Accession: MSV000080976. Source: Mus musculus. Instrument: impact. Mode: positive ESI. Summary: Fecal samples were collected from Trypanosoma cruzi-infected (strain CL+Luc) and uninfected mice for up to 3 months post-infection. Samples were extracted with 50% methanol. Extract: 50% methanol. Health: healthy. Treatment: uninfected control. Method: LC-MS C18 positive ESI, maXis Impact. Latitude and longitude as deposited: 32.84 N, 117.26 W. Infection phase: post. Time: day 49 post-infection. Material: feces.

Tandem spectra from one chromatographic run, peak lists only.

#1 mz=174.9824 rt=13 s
m/z          intensity
84.9654      19
116.9358     7
120.9588     6
133.9839     14
134.9468     9
138.9594     12
140.9634     7
142.9901     22
150.9610     5
152.9581     19
156.9706     19
158.9725     21
170.9673     7
174.9786     100

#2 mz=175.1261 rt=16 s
m/z          intensity
70.0715      100
71.0743      4
72.0872      3
84.0860      4
98.0646      3
112.0920     3
113.0751     12
116.0241     3
116.0757     9
128.0247     3
130.1023     21
158.0990     4
159.0800     3
175.1226     9

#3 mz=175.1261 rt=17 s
m/z          intensity
70.0715      100
84.0873      8
84.9661      5
86.9991      9
98.0664      8
101.0150     6
105.0068     7
113.0771     9
116.0763     13
119.0249     5
128.0243     7
130.1024     25
131.0223     6
175.1224     5

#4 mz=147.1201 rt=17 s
m/z          intensity
74.0289      2
84.0498      39
84.0863      100
85.0352      2
85.0527      3
85.0915      7
86.9984      6
87.0499      4
100.1166     5
105.0081     6
106.0073     2
119.0244     2
123.0188     2
130.0887     2

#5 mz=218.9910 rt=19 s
m/z          intensity
84.9656      32
108.9673     13
119.0237     14
126.9772     21
144.9877     31
147.0186     14
154.9733     14
162.9979     100
163.9995     21
164.9963     28
172.9828     15
190.9930     54
200.9774     18
218.9871     47

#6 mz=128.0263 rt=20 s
m/z          intensity
68.9881      5
69.9882      6
84.0848      20
84.9655      100
86.9986      65
87.9979      5
88.9961      7
96.9913      9
99.9548      5
102.9757     18
105.0085     44
106.0103     13
123.0198     18
124.0205     5

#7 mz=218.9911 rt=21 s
m/z          intensity
84.9653      45
101.0128     15
119.0239     24
126.9773     23
129.0073     17
135.0027     12
144.9873     29
147.0181     29
154.9737     14
162.9981     100
163.9989     16
164.9971     28
172.9821     17
190.9931     51

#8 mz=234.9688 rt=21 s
m/z          intensity
84.9655      39
98.9810      30
126.9781     23
144.9873     37
162.9981     100
163.9990     23
164.9962     28
190.9921     58
191.9941     17
192.9918     23
200.9778     17
218.9868     72
219.9884     27
220.9853     26

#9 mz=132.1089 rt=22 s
m/z          intensity
68.9876      9
69.0760      12
70.0706      8
84.0863      12
84.9638      22
86.1014      100
86.9982      16
87.1060      10
88.9952      5
96.9932      6
102.9751     8
105.0106     9
119.0240     8
123.0188     11

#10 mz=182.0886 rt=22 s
m/z          intensity
77.0444      5
84.0862      5
91.0599      100
92.0628      6
95.0549      51
105.0499     13
107.0544     17
118.0694     7
119.0539     68
123.0488     50
131.0240     8
136.0803     77
147.0491     8
149.0343     8

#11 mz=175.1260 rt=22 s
m/z          intensity
68.9896      13
70.0717      94
84.0855      19
84.9652      100
86.9980      30
102.9742     17
105.0088     23
110.9803     18
113.0132     28
116.0762     13
128.0225     12
128.9902     13
131.0234     54
149.0347     48

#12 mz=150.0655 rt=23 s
m/z          intensity
61.0174      28
68.9885      17
84.0490      58
84.9646      23
86.9983      100
87.9993      19
100.0289     17
105.0085     74
106.0074     17
110.0153     27
118.0410     16
123.0187     40
128.0238     51
146.0329     22

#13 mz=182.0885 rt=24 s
m/z          intensity
91.0598      100
92.0632      7
95.0549      43
105.0497     16
107.0539     20
118.0704     6
119.0541     59
120.0589     6
123.0489     53
131.0248     7
136.0804     74
137.0836     6
147.0487     7
149.0337     7

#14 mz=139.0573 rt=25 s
m/z          intensity
66.0402      7
81.0502      17
82.0449      4
92.0286      4
93.0501      100
94.0523      10
95.0670      15
110.0389     15
119.0404     18
120.0435     5
121.0441     60
122.0499     5
137.0503     23
139.0551     13

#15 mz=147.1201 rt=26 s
m/z          intensity
61.0188      8
67.0614      6
70.0714      8
84.0498      80
84.0864      100
84.9663      7
85.0338      5
85.0935      24
86.1019      10
91.0583      11
100.1168     52
101.1211     5
102.0607     5
119.0544     5

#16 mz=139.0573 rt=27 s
m/z          intensity
66.0410      9
81.0510      7
93.0504      100
94.0522      8
95.0657      16
97.0460      4
110.0392     20
119.0398     17
120.0232     5
120.0410     5
121.0445     68
122.0463     6
137.0498     32
139.0552     16

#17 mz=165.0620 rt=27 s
m/z          intensity
77.0456      16
84.0878      21
84.9652      57
91.0597      38
95.0549      100
105.0497     56
119.0550     28
120.0614     12
120.9857     10
123.0486     38
124.0555     13
137.0345     12
149.0508     27
157.0072     12

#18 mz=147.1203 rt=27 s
m/z          intensity
61.0180      6
67.0619      5
84.0498      70
84.0866      100
85.0541      4
85.0946      12
86.9999      6
91.0590      13
100.1176     52
101.1226     4
119.0546     8
128.0513     6

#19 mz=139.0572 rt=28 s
m/z          intensity
66.0414      6
68.0587      4
81.0523      7
93.0501      100
94.0454      14
95.0658      20
110.0404     32
119.0406     31
120.0254     5
120.0448     4
121.0443     58
122.0493     5
137.0502     56
139.0549     25

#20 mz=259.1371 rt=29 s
m/z          intensity
84.0512      13
84.0866      100
86.1013      48
130.0561     21
130.0914     21
131.0240     20
132.1062     21
149.0343     25
168.1051     14
170.0853     22
195.1170     43
213.0257     14
213.1264     30
231.0379     24

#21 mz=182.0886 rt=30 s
m/z          intensity
91.0596      100
92.0625      7
95.0544      45
105.0498     11
107.0542     21
109.0700     4
118.0698     7
119.0540     59
123.0490     47
131.0238     4
136.0802     63
137.0835     5
147.0482     6
149.0349     4

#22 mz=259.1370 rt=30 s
m/z          intensity
84.0866      100
86.1019      51
130.0545     25
130.0912     21
131.0230     25
132.1076     22
149.0344     28
168.1058     14
170.0850     22
177.0280     12
195.1161     38
213.0285     11
213.1270     53
231.0395     19

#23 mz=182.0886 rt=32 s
m/z          intensity
77.0448      3
91.0597      100
92.0632      6
95.0547      42
105.0499     12
107.0544     21
109.0696     5
118.0699     7
119.0540     57
120.0586     4
123.0490     48
136.0806     61
137.0837     4
147.0487     7

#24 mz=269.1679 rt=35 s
m/z          intensity
83.0658      6
84.0859      5
93.0514      4
110.0762     66
119.0399     6
122.0732     4
136.0665     100
137.0506     99
138.0558     5
139.0543     4
147.0468     4
152.0609     16
161.0347     4
165.0592     6

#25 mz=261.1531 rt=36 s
m/z          intensity
84.0502      22
84.0867      97
86.1014      100
129.1064     11
130.0549     53
130.0905     17
132.1059     72
142.0548     12
147.0794     14
147.1177     11
168.1050     13
173.0343     11
195.1161     22
213.1279     21

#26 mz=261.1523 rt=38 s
m/z          intensity
84.0508      28
84.0867      100
86.1021      95
130.0544     36
130.0922     17
132.1062     28
147.0812     17
147.1173     12
168.1052     12
170.0853     12
173.0335     12
195.1188     15
213.1271     11
254.0549     16

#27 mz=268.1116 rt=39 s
m/z          intensity
84.0871      9
93.0499      5
110.0762     37
119.0416     4
129.1066     4
130.0925     4
136.0665     100
137.0502     68
137.1109     9
138.0539     4
152.0599     13
165.0574     4
221.1689     9
266.1903     4

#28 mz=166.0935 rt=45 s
m/z          intensity
77.0444      4
79.0604      5
84.9651      4
91.0595      7
93.0745      6
95.0547      5
103.0594     75
104.0612     6
105.0503     11
107.0545     2
118.0695     2
120.0856     100
121.0889     9
159.0344     1

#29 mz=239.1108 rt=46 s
m/z          intensity
84.0859      27
91.0595      19
110.0754     12
119.0540     15
120.0599     10
123.0481     27
129.1059     13
130.0894     12
136.0799     100
146.0646     37
147.0510     15
150.0598     58
162.0589     35
165.0574     28

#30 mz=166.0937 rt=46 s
m/z          intensity
77.0447      4
79.0601      5
84.9659      1
91.0598      7
93.0752      6
95.0545      6
103.0593     76
104.0623     5
105.0499     12
107.0542     3
118.0695     2
119.0768     2
120.0856     100
121.0887     7

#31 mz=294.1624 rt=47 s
m/z          intensity
120.0863     40
144.1061     22
162.0607     32
194.0335     44
196.0486     61
204.0195     30
222.0297     100
223.0332     26
230.1417     23
236.0447     37
238.0579     31
240.0393     38
250.0234     58
264.0356     41

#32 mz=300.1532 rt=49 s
m/z          intensity
110.0744     17
120.0847     15
121.0695     100
122.0740     10
136.0804     7
144.0697     6
150.0956     19
152.0730     6
162.0591     15
162.0811     7
219.9926     8
238.0071     9
256.0155     12
282.1352     12

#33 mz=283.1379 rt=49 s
m/z          intensity
120.0862     25
123.0497     8
123.0959     6
135.0340     13
136.0801     23
146.0616     5
147.0484     6
152.0613     100
153.0443     9
153.0649     7
162.0603     6
165.0594     8
178.1006     5
182.0865     5

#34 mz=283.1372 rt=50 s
m/z          intensity
84.0858      5
103.0598     4
120.0861     32
121.0691     4
123.0492     4
135.0336     18
136.0804     24
137.0871     6
152.0611     100
153.0508     8
162.0596     5
165.0582     6
178.1041     4
182.0854     7

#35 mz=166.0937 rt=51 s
m/z          intensity
77.0445      4
79.0602      5
91.0597      8
93.0754      6
95.0545      5
102.0517     1
103.0593     79
104.0625     5
105.0498     11
107.0541     2
118.0700     2
119.0781     2
120.0856     100
121.0887     8

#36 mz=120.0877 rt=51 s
m/z          intensity
77.0448      33
78.0476      3
91.0595      50
93.0722      4
95.0547      23
102.0526     6
103.0590     100
104.0638     8
105.0503     51
118.0735     5
120.0851     17

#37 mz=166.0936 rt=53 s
m/z          intensity
77.0443      4
79.0603      5
91.0599      8
93.0754      7
95.0546      4
102.0518     2
103.0593     78
104.0627     6
105.0498     11
107.0544     2
118.0702     2
119.0781     2
120.0857     100
121.0888     7

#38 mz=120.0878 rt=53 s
m/z          intensity
77.0447      31
78.0511      5
91.0601      51
92.0634      4
95.0545      34
102.0506     11
103.0330     4
103.0596     100
104.0621     13
105.0500     67
106.0552     4
118.0698     7
120.0854     10

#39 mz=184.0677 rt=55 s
m/z          intensity
95.0541      6
97.9734      8
110.0748     7
113.9687     6
120.0495     7
120.9847     8
138.0584     6
138.9963     9
148.0440     100
156.9800     6
157.0083     7
166.0539     12
173.0008     7
174.9894     12

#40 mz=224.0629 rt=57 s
m/z          intensity
84.0872      3
106.0712     4
107.0547     2
116.0539     11
117.0585     3
120.0857     3
134.0641     22
135.0664     2
144.0492     18
162.0595     100
163.0623     7
164.0376     7
172.0544     2
178.0766     3

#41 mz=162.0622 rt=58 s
m/z          intensity
79.0609      20
89.0446      37
103.0598     58
104.0542     12
105.0508     34
106.0697     23
107.0549     35
116.0546     100
117.0617     17
120.0855     73
133.0567     35
134.0654     58
144.0486     51
162.0588     44

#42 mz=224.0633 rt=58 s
m/z          intensity
84.0861      3
91.0584      2
106.0703     4
107.0555     3
116.0540     11
120.0851     2
130.0921     2
134.0643     23
136.0437     2
144.0492     16
162.0592     100
163.0614     6
164.0385     9
178.0777     3

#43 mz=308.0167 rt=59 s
m/z          intensity
84.0514      3
84.0872      5
120.0857     4
136.0819     5
162.0585     5
201.9854     9
213.1277     6
219.9954     56
221.0001     6
238.0055     100
239.0079     10
256.0171     49
257.0217     4
280.0190     3

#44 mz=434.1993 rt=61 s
m/z          intensity
127.0923     35
137.0512     63
151.0891     19
169.1009     100
183.1183     17
201.0721     70
240.1749     25
257.2007     23
272.1457     21
306.1339     19
323.1592     29
374.1693     22
392.1805     43
416.1818     20

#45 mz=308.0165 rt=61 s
m/z          intensity
84.0852      3
130.0899     3
136.0804     5
150.0600     4
162.0591     4
201.9860     11
210.0105     5
219.9958     54
220.9991     3
238.0056     100
239.0093     9
256.0158     53
257.0194     4
265.9995     3

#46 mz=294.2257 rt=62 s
m/z          intensity
84.0861      27
107.0540     33
120.0854     42
130.0554     21
136.0793     19
162.0586     18
196.0473     24
206.1214     100
222.0269     30
236.0408     18
240.0383     20
250.0224     28
252.0122     30
270.0205     30

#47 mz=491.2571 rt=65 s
m/z          intensity
84.0865      18
127.0918     13
129.1066     18
153.1103     11
166.0897     20
169.1022     72
170.1071     13
201.0757     50
222.1628     21
240.1741     100
252.0915     14
272.1444     15
306.1312     29
473.2326     11

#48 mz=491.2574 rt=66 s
m/z          intensity
84.0846      37
129.1440     52
159.0325     22
169.1002     100
187.1517     20
200.0898     24
201.0759     53
222.1656     81
235.0604     31
240.1741     98
252.0863     26
272.1424     29
306.1318     90
449.2306     21

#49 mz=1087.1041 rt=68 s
m/z          intensity
120.0861     4
164.0801     2
166.0907     13
167.0928     2
922.0104     100
923.0125     19
924.0186     3

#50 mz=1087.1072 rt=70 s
m/z          intensity
120.0858     3
166.0902     13
167.0927     2
922.0093     100
923.0135     19
924.0153     2

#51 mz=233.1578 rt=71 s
m/z          intensity
74.0656      76
84.0855      33
84.9633      10
86.1017      100
110.0765     9
120.0840     14
130.0900     9
132.1052     31
142.1275     11
150.0619     10
158.9321     17
187.1497     22
198.9355     30
216.9404     10

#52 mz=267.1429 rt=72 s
m/z          intensity
84.0868      3
103.0564     8
120.0853     100
121.0874     5
123.0491     4
135.0370     11
136.0651     5
137.0508     7
152.0611     60
153.0419     6
153.0625     8
166.0935     4
234.9526     5

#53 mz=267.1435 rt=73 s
m/z          intensity
84.0522      6
98.9791      5
103.0585     12
110.0801     5
120.0854     93
121.0887     6
123.0467     6
135.0334     12
136.0798     7
152.0616     100
153.0472     17
153.0623     17
166.0894     9
234.9516     5

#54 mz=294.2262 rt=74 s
m/z          intensity
72.0867      10
84.0863      5
103.0591     3
107.0541     33
112.1160     3
120.0860     22
130.0557     8
136.0810     12
147.0829     5
149.0654     5
182.0838     3
206.1215     100
207.1224     13
277.1948     11

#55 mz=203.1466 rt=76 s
m/z          intensity
69.0763      7
84.0845      11
86.1021      100
87.1043      8
103.0581     10
110.0758     9
116.0760     7
130.1008     8
132.1055     31
138.9655     8
156.9789     18
174.9891     73
184.9736     26
188.9754     7

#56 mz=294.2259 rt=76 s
m/z          intensity
72.0877      15
84.0870      13
100.0823     5
107.0541     40
112.1163     3
120.0863     28
130.0550     10
130.0936     3
136.0797     10
149.0632     8
165.0599     5
206.1216     100
207.1249     16
277.1947     12

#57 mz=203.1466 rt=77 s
m/z          intensity
84.0874      15
84.9660      8
86.1023      100
95.0691      5
110.0727     5
120.0857     12
120.9580     5
130.0693     6
132.1060     32
138.9693     10
140.9865     5
156.9801     21
174.9870     39
184.9740     24

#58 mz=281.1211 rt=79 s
m/z          intensity
84.0864      11
103.0617     9
110.0767     7
120.0854     100
121.0904     12
123.0985     7
134.0636     8
136.0803     7
165.0592     9
210.9947     6
229.0056     11
235.1825     11
247.0128     10
263.9094     15

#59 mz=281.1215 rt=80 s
m/z          intensity
70.0715      6
84.0855      11
103.0571     6
120.0857     100
121.0882     7
130.0908     13
134.0641     8
136.0818     10
146.0646     7
151.1222     7
177.0580     7
235.1791     11
247.0149     14
263.9084     13

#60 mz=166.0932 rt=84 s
m/z          intensity
77.0441      4
79.0606      5
84.9659      18
91.0596      13
93.0769      5
103.0599     69
104.0625     4
105.0497     13
120.0855     100
124.9779     6
133.9845     16
142.9887     23
152.9569     7
154.9895     5

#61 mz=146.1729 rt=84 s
m/z          intensity
72.0856      10
77.0459      7
79.0613      7
84.0867      14
84.9658      14
91.0582      7
105.0503     19
107.0545     100
115.9728     8
124.9789     25
128.0539     24
133.9848     33
134.9467     8
142.9892     72

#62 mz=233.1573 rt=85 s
m/z          intensity
69.0751      8
74.0660      72
84.0499      12
84.0861      15
86.1016      100
120.0852     9
132.1059     38
142.1280     11
163.0333     8
169.1388     9
187.1484     15
198.9344     15
204.9505     6
216.9441     21

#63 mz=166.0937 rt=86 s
m/z          intensity
84.0852      6
84.9655      25
91.0605      7
93.0744      7
95.0540      6
102.9757     10
103.0593     84
105.0498     17
120.0855     100
120.9854     7
121.0917     6
124.9797     10
133.9855     27
142.9900     45

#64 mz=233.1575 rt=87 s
m/z          intensity
74.0658      100
75.0697      10
84.0869      12
84.9651      8
86.1021      85
120.0836     8
132.1063     39
134.9476     8
142.1297     14
147.0003     8
169.1384     14
187.1489     19
198.9342     17
216.9468     25

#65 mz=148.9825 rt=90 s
m/z          intensity
72.0877      10
77.0451      6
79.0609      4
84.0859      8
84.9650      22
95.0549      7
102.9738     6
105.0499     13
107.0542     100
108.0588     11
112.1179     8
142.9880     8

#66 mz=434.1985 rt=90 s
m/z          intensity
127.0917     17
159.0635     8
169.1016     49
183.1169     6
201.0734     32
235.0599     7
257.2006     7
272.1464     11
306.1345     7
323.1577     16
374.1707     7
392.1809     17
416.1767     7
434.1921     100

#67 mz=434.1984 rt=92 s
m/z          intensity
127.0917     45
159.0625     21
169.1016     100
201.0730     75
235.0611     16
240.1739     19
257.2013     22
272.1481     23
289.1707     24
306.1346     22
323.1594     43
374.1712     19
392.1816     37
416.1812     27

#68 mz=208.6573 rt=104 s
m/z          intensity
84.0854      8
91.0584      9
103.0613     5
118.0702     7
128.0545     32
129.0559     6
134.0655     6
142.9889     5
144.0482     13
146.0649     100
147.0695     11
148.0435     11
162.0590     35
174.9878     12

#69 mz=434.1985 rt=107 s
m/z          intensity
127.0916     38
159.0637     20
169.1014     100
201.0730     71
235.0606     12
240.1750     18
257.1996     21
272.1465     18
289.1733     15
306.1330     18
323.1596     36
374.1710     14
392.1808     42
416.1823     20

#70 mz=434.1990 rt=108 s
m/z          intensity
127.0915     35
159.0633     15
169.1012     100
201.0731     71
235.0610     16
240.1740     16
257.1998     22
272.1455     16
289.1725     17
306.1339     21
323.1608     31
374.1710     13
392.1815     43
416.1799     18

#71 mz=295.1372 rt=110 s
m/z          intensity
84.0510      6
84.0853      12
103.0583     9
120.0849     100
121.0904     8
129.1098     5
149.0252     6
149.0669     7
204.0020     7
205.0042     10
206.1219     11
222.0117     8
223.0155     24
240.0226     6

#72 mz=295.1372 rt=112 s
m/z          intensity
84.0859      10
86.1012      5
103.0604     9
120.0856     100
121.0885     10
129.1090     10
130.0903     10
141.0711     7
175.1219     7
204.0003     5
205.0028     9
206.1219     16
223.0160     6
226.0020     5

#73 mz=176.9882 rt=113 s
m/z          intensity
84.9650      23
104.0541     8
112.9973     8
120.9592     8
134.9464     19
137.0649     7
138.9587     10
140.9643     19
152.9578     15
156.9763     27
158.9747     36
170.9677     20
174.9803     72
176.9850     100

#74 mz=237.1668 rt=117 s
m/z          intensity
107.0531     30
120.0845     16
152.9564     5
170.9693     6
186.9370     7
198.9329     21
216.9430     27
219.0320     5
220.1400     9
234.9530     100

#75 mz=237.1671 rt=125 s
m/z          intensity
72.0861      9
84.0856      9
107.0541     91
108.0595     12
110.0761     6
120.0844     29
144.0855     6
152.9606     9
174.9897     7
181.0449     6
198.9326     19
216.9451     25
220.1343     9
234.9561     100

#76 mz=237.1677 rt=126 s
m/z          intensity
72.0885      13
84.0855      6
107.0542     88
110.0719     6
120.0854     28
136.0789     8
149.0625     9
152.9612     7
168.9287     8
198.9348     18
216.9429     27
218.9440     6
220.1339     14
234.9550     100

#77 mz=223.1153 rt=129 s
m/z          intensity
84.9646      5
91.0606      5
103.0586     18
108.0751     7
120.0859     100
121.0877     10
131.0077     5
134.0661     12
149.0208     5
149.0634     5
152.9571     10
170.0650     6
185.0841     8
186.0944     7

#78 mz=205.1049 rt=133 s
m/z          intensity
115.0601     17
118.0701     100
130.0692     19
132.0857     28
142.0705     32
143.0770     31
144.0852     45
146.0650     91
156.9788     12
159.0962     15
170.0650     13
174.9874     25
184.9727     13
188.0742     22

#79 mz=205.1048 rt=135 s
m/z          intensity
91.0593      8
115.0595     22
117.0638     15
118.0702     86
130.0696     17
132.0856     35
142.0703     26
143.0777     44
144.0847     47
146.0646     100
159.0952     11
170.0647     19
174.9893     12
188.0751     14

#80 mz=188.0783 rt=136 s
m/z          intensity
84.9655      5
91.0593      19
115.0596     42
117.0609     10
118.0704     100
119.0727     4
142.0699     28
143.0770     72
144.0839     26
146.0648     30
155.0656     9
170.0640     10
176.9836     5
181.0414     4

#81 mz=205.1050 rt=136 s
m/z          intensity
115.0590     18
117.0624     15
118.0700     88
119.0720     6
130.0704     19
132.0854     31
142.0695     22
143.0774     39
144.0846     47
146.0646     100
147.0674     8
159.0967     15
170.0644     16
188.0746     16

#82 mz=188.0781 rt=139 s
m/z          intensity
84.0874      5
84.9652      3
91.0593      21
115.0590     48
116.0649     7
117.0639     18
118.0696     100
119.0737     4
142.0694     30
143.0775     92
144.0852     36
146.0642     36
155.0643     8
170.0633     8

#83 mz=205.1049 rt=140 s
m/z          intensity
91.0597      7
115.0589     19
117.0633     15
118.0698     100
130.0698     20
132.0854     35
142.0697     20
143.0775     49
144.0853     52
146.0648     100
147.0686     7
159.0965     17
170.0640     19
188.0756     14

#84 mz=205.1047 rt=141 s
m/z          intensity
91.0602      7
115.0592     18
117.0632     13
118.0700     96
130.0698     19
132.0852     28
142.0696     24
143.0775     47
144.0851     48
146.0647     100
147.0679     6
159.0965     15
170.0643     18
188.0748     14

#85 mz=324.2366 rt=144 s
m/z          intensity
84.0859      11
100.0804     5
112.1185     6
130.0686     7
132.0864     7
137.0643     72
179.0758     12
236.1327     100
237.1377     15
307.2044     16
324.2319     8

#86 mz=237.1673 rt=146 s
m/z          intensity
72.0873      8
84.0875      3
103.0607     3
107.0545     100
108.0582     6
120.0851     28
121.0687     4
149.0632     6
166.0901     6
169.9360     3
198.9331     3
216.9425     7
220.1374     22
234.9547     34

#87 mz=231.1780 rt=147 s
m/z          intensity
69.0765      11
70.0726      13
72.0879      7
84.0852      18
86.1020      100
110.0752     6
118.0871     6
120.0844     8
129.1075     7
130.0685     6
130.0913     7
132.0879     6
170.0623     6
185.0865     7

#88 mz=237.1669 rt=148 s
m/z          intensity
72.0876      10
84.0861      7
103.0612     4
107.0543     100
108.0575     7
110.0754     3
120.0862     47
121.0694     6
131.0535     4
149.0645     8
166.0921     7
216.9469     4
220.1365     26
234.9546     23

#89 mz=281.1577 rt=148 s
m/z          intensity
70.0724      10
72.0872      8
91.0602      22
107.0543     11
110.0746     9
116.0749     22
119.0563     13
134.0646     14
136.0803     100
137.0823     13
150.0806     10
156.0808     10
176.0762     15
235.1484     33

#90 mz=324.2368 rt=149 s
m/z          intensity
72.0870      9
100.0790     7
110.0755     7
112.1180     4
129.1073     5
132.0866     4
136.0829     4
137.0648     73
138.0666     4
179.0751     9
236.1317     100
237.1341     8
250.1506     7
307.2033     18

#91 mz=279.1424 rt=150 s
m/z          intensity
84.0870      6
91.0592      17
107.0536     10
116.0751     36
119.0548     27
120.0848     12
129.1062     7
133.0704     6
134.0655     12
136.0806     100
137.0837     10
150.0816     8
235.1468     22
235.9551     6
